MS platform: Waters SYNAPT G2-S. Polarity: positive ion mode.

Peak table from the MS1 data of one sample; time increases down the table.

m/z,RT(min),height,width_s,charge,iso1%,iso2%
779.147,17.13,1.6e3,29,-,-,-
763.222,17.15,5.8e2,15,-,-,-
665.581,17.18,1.4e3,38,-,-,-
341.019,17.26,6.4e2,8,-,-,-
633.108,17.30,7.6e2,57,1,34,-
570.596,17.30,6.5e2,5,-,-,-
356.070,17.30,6.4e2,44,-,-,-
460.477,17.32,5.7e2,27,-,-,-
632.112,17.35,6.6e2,23,-,-,-
528.512,17.37,7.6e2,32,-,-,-
269.305,17.38,5.6e2,9,-,-,-
350.110,17.40,5.5e2,49,1,33,-
375.097,17.42,7.0e2,51,-,-,-
124.087,17.42,6.5e2,51,-,-,-
537.164,17.44,1.5e3,86,-,-,-
111.091,17.44,5.3e2,39,-,-,-
388.392,17.45,1.6e3,221,-,-,-
530.527,17.45,6.5e2,19,1,38,-
169.133,17.47,6.2e2,29,-,-,-
631.111,17.53,1.3e3,41,-,-,-
363.372,17.57,5.1e2,11,-,-,-
130.159,17.62,9.9e2,74,-,-,-
516.539,17.65,8.4e2,63,-,-,-
836.241,17.65,6.0e2,3,-,-,-
802.243,17.70,9.2e2,27,-,-,-
139.914,17.70,5.2e2,14,-,-,-
194.154,17.74,5.1e2,38,-,-,-
176.875,17.78,2.0e3,66,-,-,-
160.901,17.78,6.9e2,59,-,-,-
799.246,17.82,2.8e3,57,1,68,-
112.896,17.84,1.2e3,90,-,-,-
665.582,17.89,6.0e2,9,1,64,-
725.227,17.89,5.3e2,34,-,-,-
801.245,17.90,1.7e3,57,1,58,-
633.112,17.90,7.5e2,23,-,-,-
401.217,17.94,5.3e2,14,-,-,-
708.121,17.96,7.2e2,6,-,-,-
139.914,17.96,5.9e2,43,-,-,-
528.515,17.96,5.4e2,16,-,-,-
707.128,17.97,1.9e3,51,-,-,-
631.111,17.97,1.7e3,37,-,-,-
143.038,18.01,8.1e2,27,-,-,-
706.130,18.09,1.9e3,105,-,-,-
285.333,18.09,1.2e3,12,-,-,-
782.158,18.10,6.6e2,5,-,-,-
708.129,18.12,9.2e2,18,-,-,-
114.893,18.12,6.2e2,102,-,-,-
439.171,18.21,1.3e3,99,-,-,-
402.409,18.21,6.3e2,11,-,-,-
613.189,18.22,5.7e2,10,-,-,-
366.409,18.22,5.0e2,20,-,-,-
632.112,18.24,8.9e2,14,-,-,-
782.147,18.37,8.8e2,67,-,-,-
171.149,18.37,5.6e2,21,-,-,-
779.149,18.44,2.5e3,113,-,-,-
781.148,18.44,1.8e3,58,-,-,-
284.046,18.48,1.1e3,59,-,-,-
278.951,18.48,1.0e3,48,-,-,-
227.007,18.49,1.6e3,74,-,-,-
780.149,18.57,2.1e3,84,-,-,-
226.010,18.57,1.6e3,92,-,-,-
266.035,18.57,9.1e2,36,-,-,-
782.151,18.62,8.3e2,11,-,-,-
182.190,18.62,6.0e2,27,-,-,-
516.536,18.62,5.4e2,13,-,-,-
286.044,18.66,6.6e2,39,-,-,-
145.027,18.71,5.6e2,29,-,-,-
287.039,18.73,7.0e2,5,-,-,-
631.113,18.73,6.4e2,18,-,-,-
286.043,18.81,7.6e2,13,-,-,-
570.595,18.81,5.3e2,24,-,-,-
144.032,18.84,1.6e3,100,-,-,-
101.008,18.84,1.0e3,79,-,-,-
243.020,18.84,5.4e2,18,-,-,-
781.141,18.93,1.3e3,9,-,-,-
125.025,18.94,2.0e3,131,-,-,-
528.512,18.98,6.1e2,11,-,-,-
285.042,19.11,1.3e3,33,-,-,-
307.012,19.11,7.0e2,21,-,-,-
241.988,19.14,1.8e3,30,-,-,-
382.996,19.14,5.2e2,26,-,-,-
143.038,19.16,8.7e2,23,-,-,-
324.984,19.16,5.9e2,11,-,-,-
126.022,19.18,1.9e3,99,-,-,-
398.975,19.18,5.8e2,16,-,-,-
300.023,19.18,5.5e2,10,-,-,-
389.396,19.20,5.3e2,6,-,-,-
198.976,19.20,5.1e2,38,-,-,-
242.984,19.23,1.4e3,40,-,-,-
158.012,19.23,1.4e3,29,-,-,-
322.989,19.33,1.1e3,46,1,23,-
781.158,19.35,5.3e2,9,-,-,-
835.243,19.50,1.0e3,9,-,-,-
801.248,19.50,9.8e2,9,-,-,-
537.171,19.53,5.9e2,4,-,-,-
570.596,19.58,5.7e2,33,-,-,-
338.966,19.65,6.6e2,52,-,-,-
802.250,19.73,6.3e2,33,-,-,-
688.198,19.77,1.1e3,48,-,-,-
516.539,19.80,6.5e2,30,-,-,-
